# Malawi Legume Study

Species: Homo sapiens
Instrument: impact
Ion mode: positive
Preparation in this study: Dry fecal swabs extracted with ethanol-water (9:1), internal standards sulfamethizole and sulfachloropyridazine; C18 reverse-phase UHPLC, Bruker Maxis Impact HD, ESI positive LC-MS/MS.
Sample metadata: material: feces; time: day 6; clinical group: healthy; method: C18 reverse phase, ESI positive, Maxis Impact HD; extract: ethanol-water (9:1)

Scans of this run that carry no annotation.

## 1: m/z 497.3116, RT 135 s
strong (>30%): 204.104 275.179 495.298 497.313
medium (5-30%): 129.142 147.046 205.110 206.120 207.123 277.192

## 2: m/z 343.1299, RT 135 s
strong (>30%): 343.133
medium (5-30%): 143.061 197.095 213.059 245.075 259.112 290.969 309.867 331.209 333.143

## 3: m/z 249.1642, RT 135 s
strong (>30%): 147.047
medium (5-30%): 107.053 112.117 119.054 129.144 148.051 206.121 211.074 226.061 249.161

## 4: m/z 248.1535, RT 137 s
strong (>30%): 129.142 147.047 155.126 225.092 229.205 248.153
medium (5-30%): 112.116 119.053 210.072 240.143

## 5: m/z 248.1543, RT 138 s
strong (>30%): 225.094 229.205 248.154
medium (5-30%): 112.116 119.052 129.144 147.047 155.122 227.151 230.209

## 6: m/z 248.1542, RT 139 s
strong (>30%): 155.121 225.094 229.205 248.154
medium (5-30%): 112.116 129.144 226.095 227.148 230.208 240.140

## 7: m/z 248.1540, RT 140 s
strong (>30%): 225.093 229.205 248.155
medium (5-30%): 112.116 119.054 129.143 155.121 210.069 226.097 240.143

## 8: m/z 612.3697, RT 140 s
strong (>30%): 118.090 495.300
medium (5-30%): 119.092 257.111 336.918 433.933 444.696 496.299 587.801 612.375

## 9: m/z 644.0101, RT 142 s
strong (>30%): 644.011
medium (5-30%): 223.026 424.268 425.096 481.060 491.751 495.296 496.304 529.737 531.954

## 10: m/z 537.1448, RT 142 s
strong (>30%): 223.029 241.041 371.080 389.092
medium (5-30%): 205.021 224.034 242.051 259.054 372.088 390.094

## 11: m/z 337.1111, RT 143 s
strong (>30%): 109.058 171.068 187.045 205.020 208.982 210.092 211.979 262.003 311.144 335.184

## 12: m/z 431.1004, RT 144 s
strong (>30%): 271.050 431.100
medium (5-30%): 89.066 253.039 256.024 272.050 289.060 313.060 313.997 347.036
